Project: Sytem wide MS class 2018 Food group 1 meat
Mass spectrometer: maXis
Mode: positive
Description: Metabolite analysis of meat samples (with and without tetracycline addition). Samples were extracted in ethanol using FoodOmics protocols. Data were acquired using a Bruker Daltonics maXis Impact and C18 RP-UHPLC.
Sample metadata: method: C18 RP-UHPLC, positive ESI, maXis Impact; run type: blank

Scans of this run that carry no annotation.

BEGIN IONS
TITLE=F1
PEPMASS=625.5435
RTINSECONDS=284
393.9719 40
475.9923 45
477.9893 75
540.0068 138
558.0162 55
622.0293 999
623.0308 324
624.0345 69
END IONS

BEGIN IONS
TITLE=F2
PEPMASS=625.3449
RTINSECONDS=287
477.9896 46
540.0073 152
558.0134 44
622.0292 999
623.0319 252
END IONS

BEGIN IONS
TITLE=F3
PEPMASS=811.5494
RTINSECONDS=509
184.0730 999
185.0750 78
548.5381 51
570.5258 66
571.5249 65
694.5168 195
695.5146 94
753.5911 157
754.5840 137
755.5898 58
END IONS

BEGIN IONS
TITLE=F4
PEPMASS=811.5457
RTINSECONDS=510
124.9998 57
146.9822 74
184.0735 999
185.0760 54
570.5235 174
571.5178 69
694.5203 174
695.5161 73
753.5941 248
754.5721 66
754.6301 94
END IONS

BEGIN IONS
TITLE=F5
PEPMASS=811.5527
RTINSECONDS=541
184.0730 999
185.0743 48
570.5168 74
626.5720 41
694.5151 143
695.5158 82
753.5874 148
754.5945 61
757.5190 64
END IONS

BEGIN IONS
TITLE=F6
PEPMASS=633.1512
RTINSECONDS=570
357.0706 21
633.1514 999
END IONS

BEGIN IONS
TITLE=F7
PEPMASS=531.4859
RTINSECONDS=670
90.9764 109
158.9638 158
216.9209 45
226.9527 144
263.9529 47
531.4875 999
END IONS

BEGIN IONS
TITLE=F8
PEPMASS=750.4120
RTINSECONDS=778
158.9647 46
216.9264 78
218.9185 42
226.9486 95
342.8709 43
709.3815 999
710.3810 371
711.3810 551
712.3856 137
END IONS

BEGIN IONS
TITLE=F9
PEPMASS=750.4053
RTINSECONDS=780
216.9219 151
226.9527 136
352.8949 59
709.3797 999
710.3877 442
711.3798 560
712.3884 210
713.3854 68
END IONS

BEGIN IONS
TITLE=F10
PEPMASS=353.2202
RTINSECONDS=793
124.0873 144
148.0870 531
149.0885 54
230.1400 999
231.1443 127
END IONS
